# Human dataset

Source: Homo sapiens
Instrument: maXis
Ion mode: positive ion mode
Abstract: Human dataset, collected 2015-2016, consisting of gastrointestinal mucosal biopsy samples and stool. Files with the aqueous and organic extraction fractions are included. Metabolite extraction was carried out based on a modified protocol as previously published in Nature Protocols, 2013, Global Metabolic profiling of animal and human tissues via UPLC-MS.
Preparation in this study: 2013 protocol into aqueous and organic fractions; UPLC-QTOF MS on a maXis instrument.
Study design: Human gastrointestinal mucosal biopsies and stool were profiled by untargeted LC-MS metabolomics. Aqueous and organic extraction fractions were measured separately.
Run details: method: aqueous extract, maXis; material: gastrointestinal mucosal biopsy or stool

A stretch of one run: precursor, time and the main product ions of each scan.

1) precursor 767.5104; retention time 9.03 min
m/z & int \\
129.1020 & 8 \\
146.0942 & 6 \\
148.1193 & 6 \\
179.1115 & 5 \\
184.0717 & 18 \\
192.9992 & 5 \\
221.0900 & 9 \\
266.1201 & 6 \\
316.1687 & 5 \\
321.1291 & 6 \\
381.1819 & 6 \\
424.2184 & 6 \\
468.8587 & 6 \\
533.6200 & 6 \\
547.4097 & 7 \\
712.6677 & 5 \\
743.9269 & 6 \\
767.5082 & 100 \\

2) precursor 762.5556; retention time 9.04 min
m/z & int \\
95.0572 & 13 \\
129.1032 & 11 \\
159.0477 & 9 \\
171.1208 & 9 \\
177.1138 & 18 \\
184.0719 & 100 \\
185.0766 & 12 \\
226.1191 & 11 \\
226.1550 & 9 \\
298.1347 & 10 \\
337.1685 & 9 \\
371.1585 & 10 \\
449.2563 & 10 \\
540.0103 & 12 \\
547.1771 & 12 \\
575.5015 & 9 \\
745.5430 & 10 \\
759.5687 & 9 \\

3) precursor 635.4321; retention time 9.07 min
m/z & int \\
104.1102 & 2 \\
123.1134 & 2 \\
129.1020 & 2 \\
158.1015 & 1 \\
185.0767 & 1 \\
187.0207 & 2 \\
240.1330 & 2 \\
242.7862 & 2 \\
257.2520 & 1 \\
323.2376 & 1 \\
327.1807 & 1 \\
339.1020 & 1 \\
421.4185 & 2 \\
448.3340 & 1 \\
470.1334 & 1 \\
495.9014 & 1 \\
557.4072 & 1 \\
635.4321 & 100 \\

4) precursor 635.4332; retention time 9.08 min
m/z & int \\
102.0697 & 3 \\
107.0266 & 3 \\
133.0881 & 3 \\
146.0918 & 2 \\
156.0785 & 3 \\
161.1164 & 2 \\
166.0901 & 3 \\
169.0237 & 3 \\
177.1165 & 3 \\
181.0641 & 2 \\
195.0675 & 2 \\
276.9812 & 3 \\
293.1764 & 2 \\
339.1554 & 3 \\
392.8147 & 2 \\
521.0855 & 2 \\
535.5778 & 3 \\
635.4327 & 100 \\

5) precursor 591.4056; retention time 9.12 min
m/z & int \\
110.0709 & 6 \\
184.0702 & 11 \\
226.9568 & 6 \\
236.8485 & 7 \\
256.9779 & 5 \\
274.1107 & 5 \\
288.1609 & 7 \\
319.1814 & 7 \\
329.8440 & 6 \\
331.0645 & 6 \\
337.2079 & 6 \\
338.9849 & 5 \\
339.2958 & 7 \\
365.1706 & 5 \\
481.2679 & 6 \\
522.9840 & 5 \\
564.1951 & 6 \\
591.4053 & 100 \\

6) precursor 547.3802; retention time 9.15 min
m/z & int \\
133.0847 & 11 \\
136.9302 & 10 \\
154.9408 & 11 \\
163.0164 & 12 \\
184.0725 & 30 \\
204.9765 & 13 \\
207.9985 & 10 \\
214.0564 & 10 \\
221.1580 & 9 \\
230.9903 & 11 \\
338.2757 & 9 \\
343.0595 & 9 \\
458.2072 & 10 \\
489.1523 & 9 \\
494.0044 & 11 \\
513.1620 & 13 \\
523.1615 & 10 \\
547.3799 & 100 \\

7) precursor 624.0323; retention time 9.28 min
m/z & int \\
393.9690 & 4 \\
455.9874 & 3 \\
475.9926 & 3 \\
477.9888 & 5 \\
540.0046 & 14 \\
558.0146 & 5 \\
622.0292 & 100 \\
624.0309 & 3 \\

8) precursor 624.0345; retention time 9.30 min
m/z & int \\
393.9691 & 3 \\
475.9927 & 4 \\
477.9894 & 6 \\
540.0055 & 12 \\
558.0154 & 4 \\
622.0296 & 100 \\

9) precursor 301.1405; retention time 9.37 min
m/z & int \\
118.9173 & 17 \\
140.9955 & 12 \\
158.9951 & 11 \\
168.9255 & 11 \\
174.8751 & 11 \\
184.8848 & 11 \\
186.2236 & 12 \\
187.2245 & 14 \\
192.1111 & 11 \\
192.9523 & 11 \\
211.0540 & 12 \\
216.9598 & 11 \\
239.1112 & 10 \\
257.1406 & 10 \\
257.2839 & 11 \\
282.2829 & 10 \\
298.3476 & 21 \\
299.3496 & 100 \\

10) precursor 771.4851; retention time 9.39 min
m/z & int \\
104.0514 & 13 \\
120.0820 & 15 \\
129.0991 & 31 \\
136.0745 & 13 \\
166.0648 & 12 \\
184.0723 & 75 \\
185.0768 & 17 \\
239.1576 & 15 \\
264.2782 & 15 \\
392.8857 & 13 \\
446.2069 & 23 \\
478.8016 & 13 \\
486.1673 & 13 \\
548.7917 & 13 \\
562.3222 & 13 \\
608.2967 & 15 \\
640.6758 & 13 \\
771.4844 & 100 \\

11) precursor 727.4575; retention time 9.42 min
m/z & int \\
115.0902 & 8 \\
146.0966 & 8 \\
153.0907 & 8 \\
156.0786 & 8 \\
198.8979 & 8 \\
203.2017 & 8 \\
313.2697 & 11 \\
318.1582 & 8 \\
325.1597 & 8 \\
337.2701 & 15 \\
439.0226 & 7 \\
447.2443 & 11 \\
466.3700 & 8 \\
478.3146 & 7 \\
611.3500 & 8 \\
622.0178 & 7 \\
657.3714 & 8 \\
727.4595 & 100 \\

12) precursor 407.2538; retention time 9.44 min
m/z & int \\
93.9057 & 6 \\
94.8732 & 6 \\
94.9836 & 6 \\
105.0717 & 6 \\
112.9985 & 74 \\
115.0023 & 6 \\
123.9596 & 6 \\
131.0426 & 6 \\
138.0326 & 11 \\
142.9471 & 6 \\
169.0265 & 100 \\
183.0138 & 6 \\
198.0302 & 6 \\
207.9697 & 6 \\
211.0656 & 6 \\
254.0706 & 6 \\
256.9272 & 8 \\
324.9876 & 6 \\

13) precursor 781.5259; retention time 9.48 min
m/z & int \\
125.0003 & 7 \\
136.0760 & 5 \\
137.0744 & 4 \\
138.0560 & 5 \\
146.9821 & 5 \\
159.0890 & 5 \\
184.0731 & 100 \\
185.0737 & 11 \\
313.2666 & 5 \\
314.2278 & 4 \\
347.1754 & 5 \\
390.6669 & 4 \\
455.2420 & 5 \\
482.1523 & 4 \\
553.2947 & 4 \\
588.9414 & 5 \\
623.6740 & 5 \\
781.5251 & 96 \\

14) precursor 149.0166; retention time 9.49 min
m/z & int \\
90.8981 & 5 \\
93.0254 & 11 \\
109.0674 & 10 \\
121.0245 & 29 \\
122.0208 & 7 \\
122.0356 & 12 \\
123.9603 & 7 \\
133.9518 & 7 \\
149.0146 & 100 \\

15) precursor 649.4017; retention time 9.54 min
m/z & int \\
97.0296 & 1 \\
113.1223 & 1 \\
134.0837 & 1 \\
184.0605 & 14 \\
210.0728 & 1 \\
227.0993 & 1 \\
309.1383 & 1 \\
310.1911 & 1 \\
331.7103 & 1 \\
371.1014 & 1 \\
391.2245 & 1 \\
399.1349 & 1 \\
415.9429 & 1 \\
437.0923 & 1 \\
518.4701 & 1 \\
562.9517 & 1 \\
583.2597 & 1 \\
649.4031 & 100 \\

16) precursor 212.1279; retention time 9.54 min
m/z & int \\
88.9897 & 10 \\
89.8996 & 10 \\
93.0474 & 15 \\
103.0448 & 10 \\
118.0564 & 18 \\
119.0629 & 18 \\
120.0715 & 100 \\
121.0731 & 18 \\
135.0961 & 17 \\
149.9326 & 20 \\
152.0546 & 11 \\
153.0601 & 25 \\
169.0759 & 20 \\
170.0840 & 37 \\
171.0866 & 16 \\
174.9599 & 10 \\
195.0953 & 10 \\
212.1282 & 90 \\

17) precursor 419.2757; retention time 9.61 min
m/z & int \\
108.0449 & 4 \\
149.0716 & 4 \\
204.9537 & 4 \\
216.0209 & 5 \\
223.1875 & 5 \\
231.1746 & 5 \\
269.1760 & 5 \\
271.1077 & 4 \\
271.1975 & 10 \\
289.2018 & 9 \\
295.1296 & 4 \\
297.2033 & 6 \\
315.2212 & 6 \\
333.2304 & 8 \\
335.1599 & 4 \\
351.2390 & 6 \\
369.4220 & 5 \\
419.2751 & 100 \\

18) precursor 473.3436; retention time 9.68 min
m/z & int \\
120.0798 & 5 \\
131.0903 & 6 \\
134.9791 & 12 \\
173.1279 & 13 \\
176.9895 & 5 \\
255.2039 & 5 \\
265.9352 & 5 \\
311.1450 & 5 \\
314.1838 & 6 \\
339.2862 & 22 \\
360.1812 & 5 \\
377.8052 & 6 \\
379.2932 & 5 \\
386.4232 & 6 \\
395.1324 & 7 \\
429.1517 & 6 \\
449.1615 & 7 \\
473.3419 & 100 \\

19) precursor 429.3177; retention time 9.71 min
m/z & int \\
105.0840 & 7 \\
132.0982 & 13 \\
136.0593 & 6 \\
169.0237 & 18 \\
238.0707 & 10 \\
269.9798 & 7 \\
281.1119 & 6 \\
310.1607 & 7 \\
311.0856 & 8 \\
332.1505 & 7 \\
335.1730 & 6 \\
337.1819 & 21 \\
340.4138 & 7 \\
344.0874 & 6 \\
355.1949 & 25 \\
380.8949 & 7 \\
427.2112 & 24 \\
429.3173 & 100 \\

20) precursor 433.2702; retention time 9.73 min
m/z & int \\
109.1002 & 10 \\
112.9980 & 53 \\
114.0010 & 10 \\
132.0990 & 11 \\
153.0882 & 10 \\
157.0262 & 12 \\
160.9864 & 11 \\
169.0259 & 100 \\
171.9513 & 10 \\
243.0577 & 17 \\
265.2488 & 10 \\
269.0824 & 10 \\
323.2520 & 12 \\
335.1606 & 11 \\
352.1836 & 10 \\
353.1960 & 13 \\
355.1932 & 71 \\
356.1938 & 15 \\

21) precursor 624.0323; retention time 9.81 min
m/z & int \\
477.9892 & 6 \\
540.0049 & 12 \\
558.0154 & 4 \\
622.0293 & 100 \\

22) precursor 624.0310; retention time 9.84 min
m/z & int \\
393.9694 & 4 \\
475.9915 & 3 \\
477.9890 & 6 \\
540.0055 & 13 \\
558.0153 & 5 \\
622.0287 & 100 \\
624.0307 & 3 \\

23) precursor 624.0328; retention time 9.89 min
m/z & int \\
393.9689 & 3 \\
475.9914 & 4 \\
477.9885 & 4 \\
540.0062 & 11 \\
558.0140 & 5 \\
622.0284 & 100 \\
624.0311 & 3 \\

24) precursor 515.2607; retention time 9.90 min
m/z & int \\
110.0730 & 10 \\
133.0851 & 11 \\
142.9367 & 31 \\
142.9662 & 11 \\
143.0090 & 11 \\
167.1528 & 12 \\
182.9709 & 11 \\
193.1899 & 12 \\
194.8289 & 11 \\
221.1314 & 11 \\
239.1485 & 11 \\
271.1635 & 11 \\
310.1746 & 12 \\
326.8933 & 12 \\
367.7852 & 11 \\
395.3109 & 14 \\
414.1665 & 11 \\
515.2601 & 100 \\

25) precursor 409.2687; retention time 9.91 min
m/z & int \\
109.0991 & 8 \\
112.9984 & 71 \\
114.0010 & 7 \\
149.0207 & 12 \\
151.0137 & 9 \\
169.0254 & 100 \\
170.0302 & 10 \\
173.0295 & 7 \\
211.0743 & 8 \\
244.2193 & 8 \\
265.8802 & 8 \\
297.1755 & 7 \\
309.2149 & 7 \\
327.1822 & 7 \\
331.1803 & 7 \\
341.1991 & 7 \\
357.1699 & 8 \\
386.2008 & 7 \\

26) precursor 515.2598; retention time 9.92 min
m/z & int \\
99.0796 & 8 \\
124.9975 & 8 \\
142.9396 & 13 \\
159.0327 & 8 \\
182.9977 & 7 \\
197.0130 & 8 \\
201.0539 & 7 \\
241.2494 & 7 \\
242.9350 & 9 \\
248.9481 & 8 \\
253.2475 & 7 \\
279.1956 & 7 \\
284.0926 & 8 \\
341.3185 & 10 \\
366.6802 & 7 \\
373.2102 & 7 \\
443.8044 & 7 \\
515.2602 & 100 \\

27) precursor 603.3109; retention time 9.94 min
m/z & int \\
121.0992 & 11 \\
135.0040 & 10 \\
152.0569 & 11 \\
165.0903 & 10 \\
290.1111 & 10 \\
301.1425 & 17 \\
302.1507 & 11 \\
327.2235 & 11 \\
355.2255 & 13 \\
394.9885 & 13 \\
427.1917 & 11 \\
438.2482 & 10 \\
477.2327 & 13 \\
483.3632 & 12 \\
550.2036 & 10 \\
560.3771 & 10 \\
601.5208 & 10 \\
603.3144 & 100 \\

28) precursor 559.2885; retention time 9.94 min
m/z & int \\
131.0448 & 11 \\
132.9861 & 11 \\
142.9375 & 16 \\
177.1165 & 11 \\
198.0074 & 12 \\
233.9482 & 13 \\
245.0431 & 13 \\
277.9646 & 13 \\
279.0593 & 17 \\
285.2697 & 11 \\
286.9720 & 13 \\
341.8896 & 12 \\
342.8827 & 11 \\
424.0914 & 13 \\
439.3337 & 19 \\
440.3438 & 17 \\
471.1253 & 11 \\
559.2870 & 100 \\

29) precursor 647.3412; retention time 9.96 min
m/z & int \\
163.1194 & 3 \\
184.0730 & 100 \\
198.7689 & 3 \\
210.1165 & 3 \\
304.2586 & 4 \\
306.2419 & 3 \\
347.1063 & 3 \\
477.0373 & 3 \\
485.5275 & 3 \\
515.2081 & 4 \\
527.3835 & 7 \\
567.3723 & 4 \\
647.3420 & 85 \\

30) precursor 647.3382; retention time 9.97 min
m/z & int \\
96.0131 & 4 \\
124.9980 & 3 \\
134.9810 & 3 \\
184.0727 & 89 \\
185.0732 & 8 \\
220.0862 & 3 \\
250.9436 & 3 \\
283.1351 & 3 \\
321.0365 & 3 \\
347.2656 & 4 \\
389.1791 & 3 \\
438.4438 & 3 \\
448.2836 & 4 \\
486.0095 & 3 \\
496.2335 & 5 \\
527.3878 & 8 \\
567.3799 & 5 \\
647.3396 & 100 \\

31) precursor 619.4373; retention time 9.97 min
m/z & int \\
269.9359 & 9 \\
287.9471 & 9 \\
289.9434 & 9 \\
331.9536 & 11 \\
351.9593 & 9 \\
352.9426 & 6 \\
391.9724 & 7 \\
393.9698 & 22 \\
413.9756 & 12 \\
415.9721 & 20 \\
455.9870 & 24 \\
457.9861 & 6 \\
475.9911 & 16 \\
477.9886 & 26 \\
540.0054 & 100 \\
541.0040 & 11 \\
558.0148 & 27 \\
619.4373 & 17 \\

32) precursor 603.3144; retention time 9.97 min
m/z & int \\
101.0721 & 11 \\
103.0562 & 12 \\
133.9437 & 9 \\
151.1074 & 9 \\
166.0848 & 9 \\
177.0637 & 10 \\
178.1153 & 9 \\
191.7723 & 10 \\
238.1289 & 11 \\
297.8886 & 9 \\
318.8960 & 9 \\
328.2386 & 9 \\
392.3107 & 9 \\
475.2070 & 9 \\
483.3622 & 18 \\
523.4205 & 10 \\
524.3714 & 12 \\
603.3146 & 100 \\

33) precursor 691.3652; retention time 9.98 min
m/z & int \\
133.0870 & 4 \\
178.1153 & 4 \\
184.0754 & 11 \\
210.0445 & 4 \\
234.1185 & 5 \\
245.2361 & 4 \\
367.1897 & 5 \\
389.1713 & 4 \\
399.8705 & 4 \\
409.3705 & 5 \\
456.7402 & 5 \\
548.7638 & 6 \\
571.4156 & 6 \\
592.8260 & 5 \\
607.3802 & 5 \\
646.3839 & 4 \\
648.5132 & 4 \\
691.3677 & 100 \\

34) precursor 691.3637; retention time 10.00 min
m/z & int \\
120.0842 & 4 \\
144.9935 & 4 \\
166.0623 & 4 \\
168.1152 & 4 \\
337.2013 & 7 \\
357.2411 & 4 \\
365.1364 & 4 \\
381.0306 & 4 \\
393.2988 & 11 \\
398.7504 & 4 \\
429.2114 & 4 \\
429.7345 & 5 \\
442.0055 & 4 \\
447.0681 & 5 \\
502.2916 & 4 \\
503.2409 & 4 \\
571.4198 & 10 \\
691.3641 & 100 \\

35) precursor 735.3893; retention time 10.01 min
m/z & int \\
121.0577 & 6 \\
133.0839 & 9 \\
184.0697 & 9 \\
232.7973 & 6 \\
300.1675 & 6 \\
323.8872 & 6 \\
343.2131 & 6 \\
355.2162 & 6 \\
376.3232 & 6 \\
384.3163 & 6 \\
393.6662 & 6 \\
400.2641 & 6 \\
434.2170 & 7 \\
436.3403 & 6 \\
494.7822 & 6 \\
554.8011 & 8 \\
702.3365 & 6 \\
735.3917 & 100 \\

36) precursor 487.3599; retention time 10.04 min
m/z & int \\
59.0578 & 8 \\
136.9208 & 8 \\
142.9362 & 7 \\
149.9441 & 7 \\
175.0197 & 6 \\
184.0236 & 7 \\
204.9365 & 7 \\
221.9034 & 7 \\
277.7757 & 7 \\
331.2199 & 7 \\
337.1903 & 9 \\
341.1328 & 7 \\
397.1951 & 9 \\
398.9170 & 7 \\
417.2179 & 7 \\
418.1888 & 7 \\
457.3180 & 6 \\
487.3589 & 100 \\

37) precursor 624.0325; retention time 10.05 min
m/z & int \\
393.9698 & 4 \\
455.9868 & 3 \\
475.9930 & 3 \\
477.9877 & 4 \\
540.0055 & 11 \\
558.0155 & 4 \\
622.0292 & 100 \\

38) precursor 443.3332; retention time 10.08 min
m/z & int \\
127.9887 & 6 \\
132.9953 & 6 \\
136.9211 & 18 \\
141.9602 & 6 \\
154.9337 & 11 \\
172.9419 & 6 \\
226.9418 & 6 \\
247.0766 & 6 \\
266.0650 & 6 \\
282.2162 & 6 \\
317.2335 & 9 \\
361.1661 & 16 \\
377.3072 & 7 \\
379.1837 & 7 \\
383.1638 & 6 \\
397.1908 & 13 \\
433.2029 & 7 \\
443.3341 & 100 \\

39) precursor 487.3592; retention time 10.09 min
m/z & int \\
136.9197 & 11 \\
152.9751 & 7 \\
159.9691 & 6 \\
175.9994 & 6 \\
179.0026 & 9 \\
185.0146 & 7 \\
186.9718 & 8 \\
217.1355 & 7 \\
235.1354 & 7 \\
252.0784 & 7 \\
253.0482 & 8 \\
264.9993 & 7 \\
288.9646 & 8 \\
305.0117 & 8 \\
327.1952 & 6 \\
478.3376 & 7 \\
478.4059 & 6 \\
487.3589 & 100 \\

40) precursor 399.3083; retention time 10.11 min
m/z & int \\
115.9607 & 12 \\
126.9676 & 7 \\
131.9764 & 11 \\
136.9207 & 16 \\
202.0162 & 7 \\
212.9846 & 8 \\
227.9281 & 8 \\
228.1803 & 7 \\
247.9371 & 12 \\
284.0826 & 8 \\
316.9781 & 8 \\
319.1949 & 8 \\
325.0806 & 8 \\
331.1803 & 8 \\
331.2129 & 11 \\
337.2160 & 11 \\
352.9441 & 8 \\
399.3060 & 100 \\

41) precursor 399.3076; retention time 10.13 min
m/z & int \\
97.9865 & 8 \\
115.9591 & 29 \\
128.8694 & 9 \\
132.9976 & 8 \\
142.9994 & 9 \\
164.9652 & 12 \\
180.1131 & 9 \\
184.0748 & 8 \\
229.9201 & 11 \\
244.9187 & 8 \\
267.1338 & 8 \\
331.9565 & 16 \\
337.2055 & 9 \\
341.2357 & 9 \\
368.3453 & 9 \\
375.9762 & 9 \\
391.9643 & 11 \\
399.3087 & 100 \\

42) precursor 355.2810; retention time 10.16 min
m/z & int \\
45.9313 & 12 \\
109.1012 & 11 \\
135.1219 & 10 \\
150.9755 & 10 \\
166.9960 & 9 \\
180.1078 & 9 \\
187.0452 & 11 \\
188.9885 & 9 \\
189.1279 & 10 \\
198.9231 & 10 \\
200.0349 & 13 \\
213.9638 & 10 \\
221.9864 & 10 \\
245.0742 & 11 \\
249.9998 & 9 \\
252.8301 & 12 \\
254.8189 & 9 \\
355.2834 & 100 \\

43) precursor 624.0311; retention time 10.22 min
m/z & int \\
393.9715 & 3 \\
477.9894 & 6 \\
540.0052 & 11 \\
558.0152 & 5 \\
622.0297 & 100 \\

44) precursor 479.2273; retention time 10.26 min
m/z & int \\
104.0169 & 2 \\
134.9856 & 2 \\
198.9988 & 2 \\
233.0704 & 2 \\
239.1238 & 2 \\
266.0228 & 2 \\
272.1429 & 2 \\
274.9175 & 3 \\
282.8640 & 2 \\
296.7576 & 2 \\
310.3253 & 2 \\
342.3067 & 2 \\
359.2510 & 2 \\
369.1622 & 2 \\
383.2221 & 2 \\
446.1818 & 2 \\
476.3039 & 2 \\
479.2274 & 100 \\

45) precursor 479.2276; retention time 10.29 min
m/z & int \\
107.0862 & 1 \\
116.9637 & 1 \\
145.0174 & 1 \\
151.0488 & 1 \\
222.9648 & 1 \\
233.9938 & 1 \\
234.9221 & 1 \\
241.1042 & 1 \\
245.7344 & 1 \\
255.2378 & 1 \\
299.0974 & 1 \\
302.1406 & 1 \\
303.2680 & 1 \\
368.9980 & 1 \\
434.2045 & 1 \\
460.8957 & 1 \\
472.2390 & 1 \\
479.2283 & 100 \\

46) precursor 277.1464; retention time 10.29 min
m/z & int \\
96.9699 & 10 \\
99.9500 & 11 \\
99.9832 & 16 \\
103.0221 & 11 \\
117.0432 & 11 \\
121.0272 & 40 \\
123.1156 & 13 \\
149.0225 & 100 \\
149.0667 & 10 \\
150.0243 & 11 \\
156.9115 & 11 \\
178.0728 & 11 \\
188.0251 & 11 \\
195.9096 & 10 \\
203.1081 & 11 \\
213.9203 & 12 \\
234.2158 & 10 \\
261.1562 & 13 \\

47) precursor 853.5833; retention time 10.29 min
m/z & int \\
104.0534 & 15 \\
121.0817 & 11 \\
133.0824 & 13 \\
141.1017 & 12 \\
144.0782 & 11 \\
146.9796 & 12 \\
168.1049 & 13 \\
170.0976 & 13 \\
172.1103 & 11 \\
310.0066 & 12 \\
397.2672 & 18 \\
437.1918 & 11 \\
540.2987 & 12 \\
615.3816 & 12 \\
669.4949 & 16 \\
748.3976 & 12 \\
748.7892 & 12 \\
853.5831 & 100 \\

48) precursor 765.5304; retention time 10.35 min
m/z & int \\
184.0736 & 25 \\
195.0008 & 3 \\
202.1291 & 3 \\
219.9505 & 3 \\
231.2047 & 3 \\
244.1322 & 3 \\
325.1559 & 3 \\
393.2968 & 4 \\
497.2656 & 4 \\
498.3832 & 3 \\
537.1843 & 3 \\
541.2369 & 3 \\
561.1019 & 3 \\
572.1072 & 3 \\
630.0587 & 4 \\
676.1304 & 3 \\
741.9211 & 3 \\
765.5303 & 100 \\

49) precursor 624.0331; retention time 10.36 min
m/z & int \\
393.9695 & 3 \\
455.9868 & 4 \\
477.9888 & 7 \\
540.0064 & 12 \\
558.0139 & 4 \\
622.0283 & 100 \\

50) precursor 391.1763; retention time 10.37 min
m/z & int \\
107.0903 & 6 \\
121.0991 & 6 \\
134.1001 & 5 \\
149.0282 & 7 \\
167.0241 & 6 \\
183.1105 & 7 \\
187.9978 & 6 \\
190.1598 & 8 \\
250.2543 & 6 \\
267.1638 & 6 \\
285.1742 & 12 \\
286.2137 & 6 \\
303.1855 & 14 \\
307.1607 & 6 \\
350.1904 & 6 \\
379.3947 & 6 \\
389.2556 & 10 \\
391.1760 & 100 \\

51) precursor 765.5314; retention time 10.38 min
m/z & int \\
184.0722 & 98 \\
185.0733 & 10 \\
211.9413 & 10 \\
267.1638 & 13 \\
285.1776 & 23 \\
286.1718 & 14 \\
303.1836 & 31 \\
304.1888 & 13 \\
307.1537 & 10 \\
390.0146 & 10 \\
484.0611 & 9 \\
495.3688 & 14 \\
513.3821 & 13 \\
514.3870 & 9 \\
564.1664 & 9 \\
709.4869 & 9 \\
763.5187 & 11 \\
765.5331 & 100 \\

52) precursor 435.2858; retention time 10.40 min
m/z & int \\
94.9884 & 9 \\
112.9994 & 64 \\
141.9696 & 5 \\
167.0447 & 6 \\
169.0254 & 100 \\
170.0262 & 8 \\
184.0343 & 5 \\
193.0682 & 6 \\
243.9428 & 5 \\
245.1271 & 7 \\
285.1715 & 14 \\
292.0882 & 7 \\
292.2309 & 6 \\
293.0334 & 6 \\
331.9583 & 6 \\
352.1796 & 6 \\
356.2086 & 6 \\
433.3350 & 5 \\

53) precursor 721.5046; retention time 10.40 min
m/z & int \\
113.0119 & 3 \\
129.1066 & 2 \\
130.1022 & 2 \\
184.0727 & 10 \\
185.0713 & 4 \\
194.0056 & 3 \\
194.9421 & 2 \\
238.0736 & 3 \\
255.0158 & 2 \\
257.9538 & 2 \\
286.1398 & 3 \\
303.1807 & 2 \\
393.9738 & 2 \\
461.1474 & 2 \\
491.2398 & 4 \\
509.2458 & 3 \\
581.2098 & 2 \\
721.5073 & 100 \\

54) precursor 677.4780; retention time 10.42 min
m/z & int \\
138.0582 & 2 \\
166.1006 & 2 \\
167.0139 & 2 \\
167.1089 & 2 \\
184.0721 & 7 \\
220.0743 & 2 \\
220.1244 & 2 \\
285.9851 & 2 \\
306.9204 & 2 \\
331.1258 & 2 \\
355.9535 & 2 \\
360.2529 & 2 \\
363.0123 & 2 \\
440.6857 & 2 \\
490.1239 & 2 \\
496.2244 & 2 \\
551.1502 & 2 \\
677.4802 & 100 \\

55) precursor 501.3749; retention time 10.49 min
m/z & int \\
57.9146 & 5 \\
163.0139 & 5 \\
164.0829 & 6 \\
175.0959 & 5 \\
176.0731 & 5 \\
191.1423 & 6 \\
200.1247 & 5 \\
212.9873 & 5 \\
236.9585 & 5 \\
248.8663 & 6 \\
292.9382 & 7 \\
316.1932 & 7 \\
330.2618 & 5 \\
341.0519 & 5 \\
359.2164 & 11 \\
391.2167 & 5 \\
493.1208 & 6 \\
501.3755 & 100 \\

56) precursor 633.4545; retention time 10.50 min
m/z & int \\
182.0336 & 12 \\
184.0719 & 11 \\
187.0343 & 13 \\
194.0804 & 11 \\
197.9319 & 14 \\
204.9365 & 11 \\
356.2162 & 17 \\
411.2095 & 11 \\
453.0052 & 12 \\
460.8274 & 11 \\
479.3148 & 14 \\
481.1269 & 18 \\
497.2684 & 16 \\
538.9365 & 11 \\
575.3019 & 13 \\
600.0298 & 11 \\
603.8093 & 12 \\
633.4526 & 100 \\

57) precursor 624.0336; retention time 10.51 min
m/z & int \\
393.9690 & 3 \\
475.9914 & 3 \\
477.9885 & 4 \\
540.0051 & 12 \\
558.0164 & 5 \\
622.0291 & 100 \\

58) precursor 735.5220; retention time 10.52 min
m/z & int \\
101.0741 & 12 \\
110.0729 & 14 \\
110.1042 & 12 \\
111.0595 & 12 \\
120.0842 & 18 \\
153.1004 & 12 \\
158.0915 & 14 \\
159.0928 & 20 \\
164.9147 & 15 \\
184.0723 & 47 \\
186.1299 & 12 \\
221.1401 & 12 \\
228.1411 & 12 \\
316.8617 & 12 \\
388.8497 & 11 \\
427.1958 & 12 \\
489.3674 & 13 \\
735.5215 & 100 \\

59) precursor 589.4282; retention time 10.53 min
m/z & int \\
167.0705 & 2 \\
225.1010 & 1 \\
236.9342 & 2 \\
275.1549 & 2 \\
299.9713 & 1 \\
305.2653 & 1 \\
310.0207 & 2 \\
320.1503 & 1 \\
336.1801 & 1 \\
359.8495 & 1 \\
364.8630 & 2 \\
473.3024 & 2 \\
493.4744 & 2 \\
500.4268 & 1 \\
524.6036 & 1 \\
584.2667 & 2 \\
587.4158 & 2 \\
589.4273 & 100 \\

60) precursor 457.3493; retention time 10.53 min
m/z & int \\
105.0717 & 3 \\
112.9972 & 5 \\
114.0052 & 3 \\
115.0007 & 3 \\
133.1031 & 3 \\
138.8488 & 3 \\
154.8938 & 3 \\
155.1066 & 3 \\
173.1289 & 3 \\
174.9894 & 3 \\
205.9680 & 3 \\
207.9325 & 3 \\
227.1455 & 3 \\
228.9435 & 3 \\
306.6943 & 3 \\
342.3051 & 5 \\
355.1902 & 4 \\
457.3484 & 100 \\
